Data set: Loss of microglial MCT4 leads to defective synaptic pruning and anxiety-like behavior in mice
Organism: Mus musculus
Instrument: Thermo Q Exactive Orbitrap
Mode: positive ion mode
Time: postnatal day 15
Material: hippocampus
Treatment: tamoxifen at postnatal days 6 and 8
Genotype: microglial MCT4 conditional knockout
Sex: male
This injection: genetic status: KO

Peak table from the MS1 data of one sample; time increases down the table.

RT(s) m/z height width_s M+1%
221 760.657 3.4e3 8 -
221 89.841 3.0e3 5 -
221 442.796 2.9e3 8 -
221 243.288 2.9e3 6 -
221 84.731 2.8e3 13 -
221 81.505 2.7e3 4 -
221 510.784 2.6e3 5 -
221 478.836 2.5e3 3 -
221 526.758 2.5e3 6 -
221 87.398 2.4e3 30 -
221 90.176 2.4e3 7 -
221 611.185 2.3e3 4 -
222 809.084 4.3e3 6 -
222 810.505 2.6e3 13 -
222 70.065 1.5e3 5 -
222 233.079 1.3e3 3 -
223 103.955 4.8e4 3 -
223 338.342 4.0e4 3 23
223 610.185 4.5e3 14 -
223 85.076 3.6e3 3 -
223 85.040 2.7e4 3 -
223 100.063 2.4e4 3 -
223 99.055 7.5e3 2 -
223 130.050 1.6e3 7 -
223 89.079 1.4e3 4 -
224 84.284 2.7e3 5 -
224 792.588 1.7e3 3 -
225 103.006 5.2e3 20 -
225 153.139 3.7e5 10 -
225 110.021 6.3e4 3 -
225 344.280 1.3e4 7 -
225 808.077 1.3e4 13 -
225 766.536 3.4e3 8 -
225 814.630 3.0e3 2 -
225 833.084 2.6e3 12 -
225 786.091 2.1e3 11 -
226 793.560 1.8e4 2 -
226 771.576 1.7e4 16 77
226 752.559 1.7e4 7 51
226 87.062 1.3e4 2 -
226 770.565 1.3e4 4 56
226 137.046 9.3e3 7 -
226 797.085 9.3e3 21 85
226 729.524 9.0e3 2 -
226 807.069 8.1e3 7 -
226 90.065 8.1e3 2 -
226 791.541 8.0e3 3 -
226 86.949 7.0e3 2 -
226 782.062 6.5e3 4 -
226 857.587 6.5e3 2 -
227 732.553 5.3e5 4 45
227 810.601 4.0e5 3 43
227 808.584 2.9e5 3 42
227 734.569 2.3e5 2 -
227 758.569 2.3e5 6 41
227 806.569 2.2e5 2 -
227 754.536 2.1e5 1 46
227 804.552 2.1e5 2 42
227 832.584 1.7e5 2 52
227 850.555 1.5e5 1 56
227 756.552 1.2e5 2 -
227 706.539 1.1e5 2 50
227 546.353 8.7e4 1 -
227 84.508 7.2e4 2 -
227 788.616 7.1e4 2 -
227 780.552 7.1e4 2 -
227 918.541 7.0e4 1 -
227 480.308 6.0e4 1 -
227 729.591 5.8e4 2 -
227 525.375 5.5e4 1 -
227 194.118 5.4e5 1 -
227 81.045 5.3e5 3 -
227 108.081 2.5e5 2 -
227 95.060 2.5e5 3 -
227 118.086 2.4e5 1 -
227 148.112 2.3e5 2 -
227 88.076 2.3e5 1 -
227 786.602 2.2e5 2 -
227 97.076 1.8e5 2 -
227 76.076 1.6e5 1 -
227 120.102 1.3e5 1 -
227 127.087 1.1e5 1 -
227 220.935 1.1e5 1 -
227 65.019 1.0e5 2 -
227 501.806 4.5e5 2 -
227 250.972 4.0e5 2 -
227 165.114 3.1e5 2 -
227 307.892 2.0e5 1 -
227 87.092 1.6e5 1 -
228 358.874 4.5e5 2 -
228 179.025 3.3e5 2 -
228 162.993 2.2e5 1 -
228 68.495 1.7e5 2 -
228 407.259 1.6e5 3 -
228 91.508 5.9e5 2 -
228 94.545 5.6e5 3 -
228 311.946 5.4e5 1 -
228 72.937 5.0e5 1 -
228 95.044 5.0e5 8 -
228 123.545 4.7e5 4 -
228 134.530 4.7e5 2 -
228 300.920 4.5e5 2 -
228 249.860 3.9e5 2 -
228 430.748 3.9e5 3 63
228 131.032 3.8e5 2 -
228 477.843 3.8e5 2 -
228 563.777 3.6e5 2 -
228 132.957 3.5e5 2 -
228 436.817 3.5e5 2 -
228 409.255 3.3e5 2 -
228 219.033 3.3e5 2 -
228 428.269 3.1e5 2 -
228 174.501 3.1e5 2 -
228 305.899 3.1e5 3 -
228 211.011 3.0e5 1 -
228 99.011 2.6e5 4 -
228 403.843 2.6e5 1 -
228 69.994 2.6e5 4 -
228 117.028 2.5e5 3 -
228 420.845 2.5e5 1 -
228 184.018 2.5e5 3 -
228 162.472 2.4e5 4 -
228 269.921 2.1e5 4 -
228 211.004 2.1e5 4 -
228 401.246 2.1e5 4 -
228 125.972 1.9e5 2 -
228 197.013 1.8e5 4 -
228 414.253 1.8e5 2 -
228 485.834 1.7e5 2 -
228 476.846 1.7e5 1 -
228 90.005 5.6e5 2 -
228 190.957 5.4e5 3 -
228 274.914 5.2e5 1 -
228 98.961 5.1e5 4 -
228 169.006 5.0e5 3 -
228 114.558 4.9e5 2 -
228 400.845 4.8e5 2 -
228 185.007 4.7e5 3 -
228 176.144 4.7e5 3 -
228 405.824 4.6e5 2 -
228 321.885 4.5e5 4 -
228 115.964 4.4e5 2 -
228 461.871 4.3e5 1 -
228 410.762 4.3e5 3 -
228 491.713 4.1e5 2 -
228 298.274 4.1e5 1 -
228 119.523 4.1e5 3 -
228 406.747 4.1e5 2 -
228 127.967 4.1e5 2 -
228 420.763 4.0e5 2 57
228 174.002 3.6e5 3 -
228 505.748 3.6e5 2 -
228 100.513 3.4e5 2 -
228 474.846 3.4e5 2 -
228 385.754 3.2e5 1 -
228 73.532 3.2e5 4 -
228 197.001 3.2e5 6 -
228 100.967 3.2e5 2 -
228 195.512 3.2e5 2 -
228 313.929 3.1e5 4 -
228 99.512 3.1e5 7 -
228 424.777 2.9e5 4 -
228 145.980 2.9e5 3 -
228 206.014 2.8e5 2 -
228 339.904 2.6e5 4 -
228 67.996 2.5e5 3 -
228 103.532 2.5e5 4 -
228 126.955 2.4e5 4 -
228 478.329 2.3e5 4 -
228 95.973 2.2e5 2 -
228 166.999 2.1e5 3 -
228 192.062 2.1e5 2 -
228 142.959 1.9e5 3 -
228 155.974 1.7e5 3 -
228 69.494 1.7e5 2 -
228 230.005 1.6e5 1 -
228 80.050 1.1e5 2 -
229 188.979 4.3e5 3 -
229 415.261 4.2e5 3 -
229 167.982 3.7e5 4 -
229 472.735 3.4e5 2 -
229 336.909 3.4e5 1 -
229 341.924 3.0e5 4 -
229 316.937 2.7e5 2 -
229 100.957 2.5e5 2 -
229 392.259 2.5e5 4 -
229 429.270 2.0e5 2 -
229 212.032 2.0e5 4 -
229 147.978 1.4e5 2 -
229 113.036 3.0e5 4 -
229 183.982 2.6e5 5 -
229 83.517 2.5e5 7 -
229 242.022 2.2e5 4 -
229 408.759 3.6e5 5 -
229 116.015 3.3e5 4 -
229 143.061 2.5e5 4 -
229 189.489 2.1e5 5 -
229 234.459 2.1e5 3 -
229 288.641 1.5e5 4 -
230 72.937 4.5e5 3 -
